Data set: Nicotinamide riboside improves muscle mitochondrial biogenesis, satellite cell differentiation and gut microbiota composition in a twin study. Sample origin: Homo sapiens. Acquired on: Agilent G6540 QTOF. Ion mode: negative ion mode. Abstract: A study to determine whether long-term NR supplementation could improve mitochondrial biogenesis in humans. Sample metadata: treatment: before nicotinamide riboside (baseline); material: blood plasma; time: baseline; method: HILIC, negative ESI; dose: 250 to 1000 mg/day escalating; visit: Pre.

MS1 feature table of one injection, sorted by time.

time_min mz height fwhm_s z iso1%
0.76 316.994 9.7e2 8 - -
0.76 923.010 8.7e2 15 - -
0.76 875.011 8.4e2 12 - -
0.77 657.008 1.1e3 5 - -
0.77 316.989 9.2e2 7 - -
0.78 398.997 1.2e3 28 - -
0.78 291.001 1.2e3 5 - -
0.78 608.991 9.7e2 4 - -
0.78 360.998 8.7e2 6 - -
0.78 248.997 8.3e2 9 - -
0.79 590.992 1.1e3 4 - -
0.79 378.999 1.1e3 18 - -
0.80 342.984 1.3e3 6 - -
0.80 583.001 1.1e3 12 - -
0.80 278.990 9.1e2 10 - -
0.80 931.007 8.2e2 31 - -
0.80 914.539 8.2e2 10 - -
0.81 384.993 1.3e3 9 - -
0.81 314.992 1.1e3 6 - -
0.81 817.005 8.1e2 17 - -
0.82 744.999 1.2e3 6 - -
0.82 661.006 1.1e3 6 - -
0.82 851.007 1.0e3 11 - -
0.82 861.010 8.4e2 20 - -
0.83 831.009 1.0e3 21 - -
0.83 789.001 9.4e2 7 - -
0.85 571.002 9.9e2 11 - -
0.85 492.997 9.7e2 12 - -
0.85 289.000 8.6e2 10 - -
0.86 360.992 1.2e3 4 - -
0.86 797.001 1.1e3 35 - -
0.86 793.006 9.8e2 32 - -
0.86 847.004 8.9e2 12 - -
0.86 524.994 8.5e2 4 - -
0.86 933.012 8.5e2 17 - -
0.86 780.996 8.1e2 6 - -
0.86 224.996 8.0e2 5 - -
0.86 487.005 8.0e2 5 - -
0.87 474.998 1.0e3 11 - -
0.88 900.557 1.0e3 13 - -
